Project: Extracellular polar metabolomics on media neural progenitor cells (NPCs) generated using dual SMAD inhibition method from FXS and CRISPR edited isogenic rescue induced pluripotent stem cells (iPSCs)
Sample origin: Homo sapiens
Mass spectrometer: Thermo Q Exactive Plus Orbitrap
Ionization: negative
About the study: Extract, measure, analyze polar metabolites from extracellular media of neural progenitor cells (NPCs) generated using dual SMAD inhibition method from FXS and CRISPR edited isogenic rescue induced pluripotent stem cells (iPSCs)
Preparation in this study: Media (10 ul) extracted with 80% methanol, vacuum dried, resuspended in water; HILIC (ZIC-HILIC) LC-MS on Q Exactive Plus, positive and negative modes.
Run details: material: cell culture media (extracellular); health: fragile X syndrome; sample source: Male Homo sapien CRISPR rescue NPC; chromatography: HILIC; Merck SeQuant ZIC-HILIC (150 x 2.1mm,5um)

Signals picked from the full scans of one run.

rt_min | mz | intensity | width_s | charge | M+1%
6.07 | 102.018 | 1.2e5 | 17 | - | -
6.07 | 456.092 | 7.3e4 | 12 | - | -
6.07 | 153.055 | 7.1e4 | 13 | - | -
6.07 | 243.123 | 6.8e4 | 14 | - | -
6.09 | 129.935 | 7.4e4 | 16 | - | -
6.09 | 471.023 | 6.7e4 | 23 | - | -
6.10 | 490.035 | 4.1e5 | 17 | - | -
6.10 | 567.012 | 3.7e5 | 17 | 1 | 27
6.10 | 491.030 | 2.7e5 | 18 | 1 | 22
6.10 | 302.001 | 1.6e5 | 20 | - | -
6.12 | 504.189 | 7.9e4 | 40 | - | -
6.12 | 239.059 | 1.1e5 | 13 | - | -
6.14 | 194.905 | 4.8e5 | 76 | - | -
6.14 | 94.992 | 2.1e5 | 13 | - | -
6.14 | 136.990 | 8.1e4 | 14 | - | -
6.14 | 569.009 | 7.7e4 | 19 | 1 | 22
6.14 | 167.034 | 6.1e4 | 10 | - | -
6.17 | 108.995 | 1.5e5 | 16 | - | -
6.17 | 144.065 | 1.1e5 | 47 | - | -
6.17 | 140.034 | 9.2e4 | 23 | - | -
6.17 | 299.066 | 8.1e4 | 23 | - | -
6.19 | 481.161 | 1.3e5 | 18 | 1 | 21
6.19 | 103.002 | 8.5e4 | 11 | - | -
6.19 | 134.959 | 8.0e4 | 7 | - | -
6.19 | 95.009 | 6.7e4 | 11 | - | -
6.21 | 116.927 | 3.9e5 | 77 | - | -
6.21 | 102.055 | 2.4e5 | 106 | - | -
6.21 | 94.982 | 1.9e5 | 13 | - | -
6.21 | 215.067 | 1.5e5 | 17 | - | -
6.21 | 139.039 | 1.0e5 | 10 | - | -
6.21 | 78.973 | 7.6e4 | 16 | - | -
6.21 | 250.948 | 7.2e4 | 84 | - | -
6.21 | 199.037 | 7.0e4 | 9 | - | -
6.21 | 155.045 | 7.0e4 | 14 | - | -
6.21 | 96.044 | 6.5e4 | 10 | - | -
6.22 | 237.123 | 5.4e5 | 27 | - | -
6.24 | 113.034 | 1.4e5 | 50 | - | -
6.24 | 167.057 | 1.3e5 | 86 | - | -
6.24 | 147.029 | 1.2e5 | 21 | - | -
6.24 | 97.003 | 8.4e4 | 10 | - | -
6.24 | 165.066 | 7.9e4 | 19 | - | -
6.24 | 195.905 | 7.8e4 | 44 | - | -
6.24 | 115.050 | 7.7e4 | 7 | - | -
6.24 | 181.071 | 7.2e4 | 34 | - | -
6.24 | 379.093 | 6.9e4 | 36 | - | -
6.26 | 133.051 | 8.1e5 | 10 | - | -
6.26 | 80.964 | 7.1e5 | 79 | - | -
6.26 | 159.067 | 6.9e5 | 37 | - | -
6.26 | 186.078 | 6.4e5 | 29 | - | -
6.26 | 172.062 | 3.7e5 | 30 | - | -
6.26 | 243.062 | 3.6e5 | 14 | - | -
6.26 | 213.089 | 2.7e5 | 36 | - | -
6.26 | 190.073 | 2.4e5 | 29 | - | -
6.26 | 135.030 | 2.3e5 | 46 | - | -
6.26 | 108.055 | 2.3e5 | 20 | - | -
6.26 | 156.056 | 2.1e5 | 16 | - | -
6.26 | 111.055 | 2.0e5 | 33 | - | -
6.26 | 152.045 | 2.0e5 | 23 | - | -
6.26 | 212.094 | 2.0e5 | 36 | - | -
6.26 | 97.039 | 1.8e5 | 17 | - | -
6.26 | 200.057 | 1.7e5 | 27 | - | -
6.26 | 120.019 | 1.7e5 | 14 | - | -
6.26 | 178.061 | 1.7e5 | 14 | - | -
6.26 | 153.030 | 1.6e5 | 21 | - | -
6.26 | 191.093 | 1.6e5 | 29 | - | -
6.26 | 162.077 | 1.5e5 | 29 | - | -
6.26 | 166.061 | 1.4e5 | 23 | - | -
6.26 | 158.071 | 1.4e5 | 21 | - | -
6.26 | 176.082 | 1.3e5 | 6 | - | -
6.26 | 211.073 | 1.3e5 | 20 | - | -
6.26 | 171.040 | 1.3e5 | 16 | - | -
6.26 | 205.072 | 1.2e5 | 10 | - | -
6.26 | 185.046 | 1.2e5 | 13 | - | -
6.26 | 176.046 | 1.1e5 | 34 | - | -
6.26 | 215.093 | 9.6e4 | 21 | - | -
6.26 | 203.057 | 9.2e4 | 19 | - | -
6.26 | 172.051 | 8.5e4 | 10 | - | -
6.26 | 239.070 | 7.9e4 | 26 | - | -
6.26 | 143.070 | 7.7e4 | 27 | - | -
6.26 | 147.055 | 7.4e4 | 9 | - | -
6.26 | 172.949 | 7.4e4 | 16 | - | -
6.26 | 139.003 | 7.1e4 | 11 | - | -
6.26 | 141.066 | 7.0e4 | 13 | - | -
6.26 | 162.041 | 6.9e4 | 6 | - | -
6.26 | 182.046 | 6.8e4 | 26 | - | -
6.26 | 121.003 | 6.5e4 | 7 | - | -
6.26 | 235.953 | 6.2e4 | 11 | - | -
6.29 | 149.986 | 9.4e4 | 53 | - | -
6.29 | 213.078 | 8.7e4 | 7 | - | -
6.29 | 178.072 | 7.2e4 | 10 | - | -
6.29 | 237.101 | 2.5e5 | 6 | - | -
6.29 | 237.081 | 2.4e5 | 6 | - | -
6.29 | 322.069 | 1.4e5 | 6 | - | -
6.29 | 237.208 | 9.4e4 | 6 | - | -
6.29 | 236.972 | 8.9e4 | 6 | - | -
6.31 | 158.035 | 1.3e5 | 34 | - | -
6.31 | 150.041 | 9.0e4 | 33 | - | -
6.31 | 111.044 | 6.8e4 | 13 | - | -
6.31 | 297.244 | 6.6e4 | 84 | - | -
6.31 | 152.034 | 6.2e4 | 13 | - | -
